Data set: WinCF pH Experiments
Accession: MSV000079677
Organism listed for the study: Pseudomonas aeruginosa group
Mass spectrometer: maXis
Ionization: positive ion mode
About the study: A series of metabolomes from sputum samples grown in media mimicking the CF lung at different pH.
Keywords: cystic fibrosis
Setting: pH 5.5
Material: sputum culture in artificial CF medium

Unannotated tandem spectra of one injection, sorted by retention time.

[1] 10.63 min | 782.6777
147.0266 : 8; 180.0294 : 9; 184.0985 : 100; 203.1659 : 8; 261.1185 : 8; 273.2610 : 8; 279.1218 : 11; 281.1481 : 8; 297.1356 : 17; 315.0240 : 8; 345.2302 : 8; 353.2084 : 10; 577.6019 : 8; 599.5987 : 8; 611.5414 : 8; 780.6709 : 16; 780.9377 : 14; 782.6661 : 12

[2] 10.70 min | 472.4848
109.1005 : 11; 161.1374 : 12; 212.2462 : 14; 230.2550 : 15; 237.1835 : 17; 258.2946 : 12; 298.3074 : 17; 311.3490 : 14; 313.3409 : 12; 324.3546 : 12; 335.3036 : 18; 429.3536 : 24; 469.3898 : 11; 469.5276 : 12; 470.2645 : 15; 470.3300 : 12; 470.4621 : 14; 472.4844 : 100

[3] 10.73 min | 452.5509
97.0821 : 1; 166.1202 : 2; 175.1534 : 2; 212.2472 : 2; 214.2661 : 2; 223.7902 : 2; 227.2830 : 1; 228.2401 : 1; 228.2855 : 3; 242.3002 : 3; 243.3076 : 3; 256.3213 : 2; 272.0866 : 1; 282.3376 : 2; 359.2444 : 1; 436.5134 : 2; 450.4286 : 2; 452.5506 : 100

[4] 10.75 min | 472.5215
109.1002 : 12; 132.1140 : 12; 142.1784 : 14; 149.1475 : 15; 178.1468 : 16; 205.2054 : 14; 229.1389 : 13; 245.7852 : 21; 258.2959 : 13; 282.2930 : 12; 298.3291 : 21; 322.2513 : 13; 322.3727 : 15; 358.3332 : 14; 401.1801 : 12; 428.3908 : 14; 429.3788 : 14; 472.5183 : 100

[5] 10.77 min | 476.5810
115.0775 : 7; 121.1240 : 7; 124.1148 : 12; 135.1035 : 8; 148.1621 : 7; 155.1487 : 8; 165.1441 : 7; 222.1586 : 7; 228.2698 : 11; 237.2702 : 8; 239.3017 : 9; 247.2143 : 8; 252.2858 : 9; 339.3688 : 7; 431.5292 : 7; 436.9561 : 8; 474.5499 : 8; 476.5837 : 100

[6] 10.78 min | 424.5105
135.1382 : 2; 173.1613 : 3; 191.2112 : 3; 200.2280 : 17; 201.2296 : 5; 210.2556 : 2; 214.2494 : 2; 228.2635 : 6; 229.2680 : 2; 242.2824 : 3; 256.2984 : 12; 257.3020 : 3; 284.3320 : 4; 335.3549 : 2; 340.4086 : 3; 366.4340 : 3; 389.4024 : 2; 424.5117 : 100

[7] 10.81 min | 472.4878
63.0355 : 8; 94.0664 : 8; 121.1035 : 7; 124.0973 : 8; 135.0780 : 7; 153.1377 : 8; 171.1189 : 8; 179.1816 : 7; 181.0784 : 8; 203.0644 : 8; 204.1450 : 7; 308.7185 : 7; 311.1191 : 7; 410.4307 : 8; 424.4500 : 9; 424.5223 : 7; 470.3772 : 18; 472.4882 : 100

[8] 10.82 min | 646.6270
124.0879 : 15; 133.0985 : 10; 252.2676 : 14; 264.2704 : 100; 264.3249 : 11; 266.2730 : 9; 282.2791 : 38; 284.2942 : 16; 308.1530 : 12; 438.5060 : 12; 510.5814 : 10; 605.5572 : 9; 625.1289 : 9; 632.6401 : 13; 643.5450 : 12; 644.4844 : 13; 644.6014 : 10; 646.6282 : 33

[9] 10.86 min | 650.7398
110.0866 : 6; 166.1944 : 3; 247.2793 : 5; 248.2754 : 4; 253.3065 : 5; 261.0240 : 3; 264.3074 : 100; 265.3103 : 20; 282.3192 : 19; 283.2169 : 4; 283.3253 : 5; 284.3306 : 3; 298.3312 : 4; 356.3838 : 3; 368.4449 : 4; 602.7199 : 4; 632.7823 : 5; 648.8212 : 5

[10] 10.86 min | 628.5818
99.0602 : 10; 111.1320 : 14; 121.0816 : 9; 154.1207 : 10; 177.1429 : 10; 207.1525 : 13; 287.3504 : 10; 327.3024 : 13; 356.3425 : 9; 503.9834 : 11; 521.6539 : 19; 522.6639 : 10; 560.5809 : 100; 561.5850 : 57; 561.6990 : 11; 562.5839 : 11; 607.8199 : 11; 609.6690 : 10

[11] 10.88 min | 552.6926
133.1329 : 30; 211.1984 : 24; 212.1847 : 25; 226.2871 : 82; 228.2781 : 40; 256.3011 : 44; 270.3242 : 100; 284.3416 : 77; 294.9893 : 27; 311.3451 : 72; 353.8292 : 28; 409.3715 : 29; 464.6617 : 27; 521.6562 : 41; 532.6290 : 29; 534.6779 : 25; 550.7151 : 74; 552.6946 : 75

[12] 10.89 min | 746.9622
122.1176 : 12; 123.1369 : 11; 184.1018 : 32; 207.1595 : 20; 208.1421 : 11; 248.1936 : 11; 264.3119 : 16; 276.2422 : 14; 279.1335 : 12; 321.3025 : 13; 376.3749 : 15; 442.3989 : 12; 560.5808 : 13; 603.6355 : 13; 605.6454 : 13; 606.6460 : 16; 744.9304 : 15; 746.9638 : 100
